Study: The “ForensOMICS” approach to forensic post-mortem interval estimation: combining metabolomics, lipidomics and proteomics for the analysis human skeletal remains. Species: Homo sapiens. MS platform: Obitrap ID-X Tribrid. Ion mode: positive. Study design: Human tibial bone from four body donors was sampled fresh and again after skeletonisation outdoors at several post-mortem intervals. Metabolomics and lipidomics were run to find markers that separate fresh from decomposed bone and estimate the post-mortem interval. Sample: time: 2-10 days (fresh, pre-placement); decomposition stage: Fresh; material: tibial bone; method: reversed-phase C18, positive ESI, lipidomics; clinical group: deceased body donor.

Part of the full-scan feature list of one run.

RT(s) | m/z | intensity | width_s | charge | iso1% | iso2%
342 | 768.600 | 1.7e6 | 22 | - | - | -
342 | 1106.868 | 1.6e6 | 3 | 1 | 62 | 23
342 | 778.048 | 1.4e6 | 18 | - | - | -
342 | 703.543 | 1.3e6 | 12 | - | - | -
342 | 534.411 | 1.3e6 | 5 | - | - | -
342 | 1008.740 | 1.2e6 | 7 | - | - | -
342 | 619.511 | 1.1e6 | 4 | 1 | 35 | -
342 | 822.075 | 9.7e5 | 8 | - | - | -
342 | 762.627 | 9.3e5 | 6 | 1 | 42 | -
342 | 668.484 | 8.9e5 | 6 | - | - | -
342 | 590.485 | 8.7e5 | 8 | - | - | -
342 | 944.743 | 8.2e5 | 11 | - | - | -
342 | 783.619 | 8.2e5 | 19 | - | - | -
342 | 1184.849 | 7.3e5 | 7 | - | - | -
342 | 802.624 | 6.7e5 | 8 | - | - | -
342 | 756.538 | 6.6e5 | 7 | - | - | -
342 | 636.783 | 6.4e5 | 5 | - | - | -
342 | 760.581 | 5.9e5 | 16 | - | - | -
342 | 805.640 | 5.9e5 | 30 | - | - | -
342 | 1141.826 | 5.7e5 | 9 | - | - | -
342 | 929.749 | 5.4e5 | 33 | - | - | -
342 | 558.419 | 5.3e5 | 8 | - | - | -
343 | 806.616 | 7.2e5 | 12 | 1 | 70 | -
344 | 633.511 | 3.4e6 | 12 | 1 | 43 | 9
344 | 615.497 | 1.7e6 | 7 | 1 | 42 | -
344 | 592.463 | 1.5e6 | 6 | 1 | 34 | -
344 | 564.431 | 1.4e6 | 6 | 1 | 29 | -
344 | 836.591 | 1.0e6 | 3 | - | - | -
344 | 655.493 | 9.4e5 | 9 | 1 | 42 | -
344 | 827.646 | 8.4e5 | 6 | - | - | -
344 | 866.100 | 5.2e5 | 17 | - | - | -
346 | 866.673 | 2.9e6 | 21 | 1 | 49 | -
346 | 834.648 | 1.5e6 | 11 | - | - | -
346 | 855.676 | 1.1e6 | 37 | - | - | -
346 | 557.917 | 9.7e5 | 56 | - | - | -
346 | 870.668 | 8.4e5 | 36 | 1 | 75 | -
346 | 788.643 | 7.1e5 | 7 | - | - | -
346 | 482.371 | 6.9e5 | 11 | - | - | -
346 | 419.354 | 6.3e5 | 3 | - | - | -
346 | 622.107 | 6.1e5 | 18 | - | - | -
